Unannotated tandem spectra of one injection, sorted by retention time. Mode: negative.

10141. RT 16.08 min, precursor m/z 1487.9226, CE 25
(253.2177 999)
(1419.9365 694)
(279.2338 594)
(281.2497 462)
(152.9950 334)
(829.4384 169)
(389.2132 157)
(855.4673 147)
(827.4283 142)
(415.2257 120)
(801.4084 104)
(78.9583 99)
(253.2431 82)
(216.7572 79)
(518.9285 73)

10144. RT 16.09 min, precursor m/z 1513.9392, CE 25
(279.2337 999)
(1445.9563 680)
(253.2187 677)
(281.2513 515)
(152.9956 301)
(827.4333 229)
(855.4597 195)
(415.2287 152)
(389.2129 143)
(216.0513 138)
(324.2778 110)
(853.4530 107)
(481.2988 106)
(501.2499 99)
(144.8767 98)
(86.2852 97)
(94.9309 88)

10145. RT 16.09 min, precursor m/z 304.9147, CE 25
(174.9558 999)
(146.9610 172)
(215.7442 34)
(224.8433 26)
(99.7352 26)

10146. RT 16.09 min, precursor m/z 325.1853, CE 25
(325.1851 999)
(189.0075 73)
(214.8739 48)
(214.8529 25)
(82.0187 25)
(76.0238 23)

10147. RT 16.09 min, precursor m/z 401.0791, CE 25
(357.0907 999)
(331.1093 984)
(313.0994 475)
(112.9850 361)
(343.2277 196)

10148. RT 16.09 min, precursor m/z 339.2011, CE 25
(339.2010 999)
(301.9435 67)

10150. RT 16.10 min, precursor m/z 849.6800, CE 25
(849.6783 999)
(633.6731 684)
(528.0938 594)
(141.1000 534)

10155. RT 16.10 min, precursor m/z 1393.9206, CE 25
(253.2180 999)
(1393.9073 450)
(281.2497 270)
(389.2130 204)
(152.9958 174)
(829.4513 171)
(801.4113 110)
(279.2346 103)
(301.9529 96)
(78.9583 85)
(227.2014 59)
(565.1947 57)
(1157.0651 54)
(257.0652 53)
(315.2758 50)
(129.1349 43)

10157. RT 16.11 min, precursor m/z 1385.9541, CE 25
(253.2183 999)
(152.9952 586)
(281.2498 390)
(389.2106 377)
(267.2332 339)
(78.9582 324)
(1385.9625 147)
(671.4666 127)
(407.2213 117)
(657.4573 105)
(643.4420 82)
(253.2473 78)
(685.4878 77)
(403.2266 75)
(279.2351 72)
(560.1362 57)
(536.1337 51)
(523.9478 49)
(417.2411 48)
(419.5079 46)
(461.8846 44)
(426.9392 43)
(502.0929 43)
(131.0234 42)
(433.2411 42)

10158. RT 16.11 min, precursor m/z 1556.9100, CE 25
(253.2177 999)
(279.2339 643)
(1420.9530 488)
(281.2489 464)
(583.0504 387)
(136.4423 380)
(684.5125 370)
(661.1050 367)
(215.9517 355)
(230.4354 321)

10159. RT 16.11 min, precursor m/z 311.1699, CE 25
(174.9559 999)
(311.1695 481)
(146.9607 91)
(223.0400 75)
(267.0311 56)
(241.0513 40)
(242.9444 37)
(99.8986 12)
(155.1074 12)

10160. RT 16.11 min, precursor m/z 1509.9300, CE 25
(215.1225 999)
(123.0338 863)
(165.7938 781)
(112.1265 751)

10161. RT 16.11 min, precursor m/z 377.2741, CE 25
(104.9529 999)
(166.0664 841)
(79.0271 813)
(80.8785 756)
(108.9109 751)
(159.1834 750)

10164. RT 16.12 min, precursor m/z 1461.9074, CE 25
(253.2179 999)
(279.2347 772)
(152.9951 582)
(281.2502 376)
(389.2115 293)
(1393.9089 252)
(78.9581 238)
(415.2267 222)
(1461.9152 168)
(432.8915 143)
(419.9609 141)
(267.2332 138)
(417.2411 134)

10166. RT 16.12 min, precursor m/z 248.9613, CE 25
(112.9849 999)
(180.9734 21)
(180.9118 14)
(217.2452 12)
(99.9249 11)

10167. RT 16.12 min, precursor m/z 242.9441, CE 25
(174.9559 999)
(146.9607 266)
(148.9566 18)
(189.0081 12)

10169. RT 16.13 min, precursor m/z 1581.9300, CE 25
(279.2346 999)
(1445.9437 723)
(253.2182 709)
(281.2485 525)
(642.8782 256)
(95.1910 226)
(184.7836 222)

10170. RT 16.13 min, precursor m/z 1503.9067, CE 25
(279.2335 999)
(301.9520 781)
(281.2488 762)
(253.2165 733)
(1472.0255 400)
(1445.9159 312)
(636.0746 298)
(93.0280 272)
(81.9295 237)

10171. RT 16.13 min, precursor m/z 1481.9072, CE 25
(436.9937 999)
(111.8815 785)
(1409.6129 785)
(1449.5895 779)
(537.9499 766)
(632.5109 745)
(605.7634 722)
(469.0287 703)
(200.1930 699)
(364.3112 688)

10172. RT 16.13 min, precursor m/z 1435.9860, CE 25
(253.2179 999)
(152.9954 958)
(281.2485 565)
(267.2323 552)
(78.9581 538)
(279.2345 388)
(389.2114 329)
(303.2346 236)
(403.2297 181)
(415.2261 146)
(407.2258 130)
(684.3375 130)
(238.7519 127)

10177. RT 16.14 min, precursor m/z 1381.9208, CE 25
(1381.9080 999)
(253.2180 813)
(281.2505 653)
(152.9957 560)
(931.8268 356)
(673.5737 329)
(526.7422 315)
(241.2202 310)
(267.0267 300)

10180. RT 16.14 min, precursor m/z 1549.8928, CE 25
(301.9495 999)
(191.1581 527)
(881.2868 508)
(100.7356 465)
(265.0894 442)

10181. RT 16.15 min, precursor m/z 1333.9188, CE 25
(253.2179 999)
(227.2037 835)
(152.9957 795)
(281.2481 777)
(217.1714 744)
(1159.7703 584)
(243.9685 553)
(859.3239 528)
(250.1521 510)

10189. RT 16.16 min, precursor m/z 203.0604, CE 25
(161.0129 999)
(203.0605 281)
(114.9382 155)
(160.8929 78)
(118.9657 78)
(158.9973 48)
(99.9251 37)
(115.9210 33)
(156.9986 31)
(175.0656 29)
(201.0448 23)
(134.8313 21)

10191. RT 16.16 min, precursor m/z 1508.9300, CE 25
(301.9012 999)
(436.9950 414)
(166.7998 322)
(75.6417 303)
(358.2015 299)
(86.6764 278)

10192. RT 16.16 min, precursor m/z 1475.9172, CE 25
(253.2177 999)
(152.9952 795)
(281.2498 747)
(1407.9269 405)
(78.9583 388)
(301.9485 344)
(282.2518 249)
(267.2349 248)
(279.2340 232)
(417.2440 163)
(389.2147 160)
(1420.4419 125)
(280.2382 121)
(415.2309 115)
(347.9966 106)

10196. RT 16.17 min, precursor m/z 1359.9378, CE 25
(253.2182 999)
(152.9955 647)
(389.2114 378)
(281.2495 369)
(78.9582 349)
(267.2341 340)
(227.2014 226)
(241.2175 224)
(1359.9401 208)
(407.2211 148)
(671.4709 144)
(631.4398 131)
(417.2438 106)
(255.2339 94)
(403.2264 80)
(363.1969 66)
(377.2126 65)
(685.4834 57)
(435.2532 56)
(645.4495 53)
(617.4179 52)
(657.4489 51)
(659.4700 51)
(96.9688 49)
(938.1199 33)
(391.2321 33)
(261.2085 32)
(1035.4600 32)
(635.8356 30)
(395.0595 29)
(896.3901 28)
(276.2531 28)

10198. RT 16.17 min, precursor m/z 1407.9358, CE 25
(253.2181 999)
(1407.9302 483)
(267.2337 381)
(281.2494 340)
(152.9956 290)
(389.2119 208)
(829.4435 183)
(815.4308 111)
(843.4543 84)
(403.2275 71)
(801.4211 68)
(301.9489 64)
(78.9580 56)
(565.2004 40)
(705.8327 35)
(279.2340 33)
(619.6779 31)
(759.5438 29)
(88.0822 29)
(786.6079 28)
(266.1355 27)

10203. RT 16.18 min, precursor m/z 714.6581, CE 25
(569.1823 999)
(92.2680 992)
(553.0738 944)
(180.4376 889)
(99.4918 780)
(139.2442 771)

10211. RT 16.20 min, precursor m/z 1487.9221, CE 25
(253.2181 999)
(279.2352 562)
(152.9957 449)
(281.2499 437)
(1419.9233 363)
(389.2116 288)
(415.2268 248)
(582.9738 214)
(833.3289 203)
(798.4091 186)

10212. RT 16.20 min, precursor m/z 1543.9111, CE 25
(253.2174 999)
(281.2502 715)
(1407.9529 517)
(274.7888 447)
(622.1365 420)
(384.1692 405)
(461.0103 403)
(93.6198 382)
(152.9949 373)
(78.2833 371)
(127.5761 334)

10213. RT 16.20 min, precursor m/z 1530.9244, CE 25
(253.2180 999)
(279.2347 782)
(188.1463 536)
(158.1067 454)
(366.0795 442)
(152.9948 426)

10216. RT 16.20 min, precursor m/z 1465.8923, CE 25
(1407.9534 999)
(253.2192 998)
(998.8865 698)
(267.2339 681)
(373.6822 670)
(196.8068 580)
(333.8581 563)
(130.8289 560)

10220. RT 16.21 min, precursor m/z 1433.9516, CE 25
(279.2344 999)
(253.2178 878)
(1433.9534 834)
(267.2342 648)
(281.2494 606)
(152.9953 511)
(415.2280 211)
(389.2125 154)
(815.4302 152)
(829.4440 132)
(855.4644 127)
(403.2277 127)
(843.4662 127)
(841.4303 125)
(77.1037 91)
(322.2953 87)
(125.9855 86)
(78.9583 85)
(129.9627 81)

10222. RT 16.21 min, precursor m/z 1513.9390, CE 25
(279.2345 999)
(253.2175 859)
(1445.9479 704)
(281.2511 594)
(152.9959 592)
(301.8979 472)
(305.2501 329)
(886.5523 300)
(424.0493 300)
(631.7240 271)
(540.0322 242)
(305.0411 239)
(386.2983 233)
(505.4530 232)
(415.2277 231)
(188.1917 219)
(140.3551 212)

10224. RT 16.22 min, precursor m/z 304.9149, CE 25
(174.9560 999)
(146.9607 185)
(304.9167 40)
(276.9213 25)
(126.9039 23)

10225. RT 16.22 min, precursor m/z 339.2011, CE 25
(339.2007 999)
(215.7607 39)

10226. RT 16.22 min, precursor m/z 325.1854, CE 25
(325.1854 999)
(189.0079 86)
(301.9504 42)
(232.1450 21)

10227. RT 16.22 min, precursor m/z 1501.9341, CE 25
(279.2339 999)
(281.2503 956)
(253.2184 617)
(1433.9409 615)
(152.9951 529)
(78.9583 455)
(267.2339 418)
(217.7994 245)
(368.4718 233)
(139.6365 193)

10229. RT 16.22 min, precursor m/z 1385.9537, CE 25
(253.2182 999)
(152.9955 548)
(267.2338 444)
(281.2495 374)
(389.2112 365)
(78.9582 327)
(1385.9535 164)
(671.4687 154)
(407.2215 150)
(657.4530 145)
(403.2263 127)
(279.2342 91)
(417.2427 75)
(685.4843 74)
(643.4384 66)
(421.2371 45)
(96.9687 45)
(241.2174 40)
(415.2296 36)
(227.2018 24)
(435.2543 24)
(807.4650 19)
(793.4487 17)
(377.2128 17)
(697.4869 17)
(255.2332 16)
(134.9848 14)
(171.0062 12)
(295.2663 11)
(254.2197 11)
(403.2839 11)
(631.4355 11)
(727.4965 11)
(713.4752 10)
(433.2413 10)

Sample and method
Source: Homo sapiens
Mass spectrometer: ABI Sciex 6600 TripleTOF
Preparation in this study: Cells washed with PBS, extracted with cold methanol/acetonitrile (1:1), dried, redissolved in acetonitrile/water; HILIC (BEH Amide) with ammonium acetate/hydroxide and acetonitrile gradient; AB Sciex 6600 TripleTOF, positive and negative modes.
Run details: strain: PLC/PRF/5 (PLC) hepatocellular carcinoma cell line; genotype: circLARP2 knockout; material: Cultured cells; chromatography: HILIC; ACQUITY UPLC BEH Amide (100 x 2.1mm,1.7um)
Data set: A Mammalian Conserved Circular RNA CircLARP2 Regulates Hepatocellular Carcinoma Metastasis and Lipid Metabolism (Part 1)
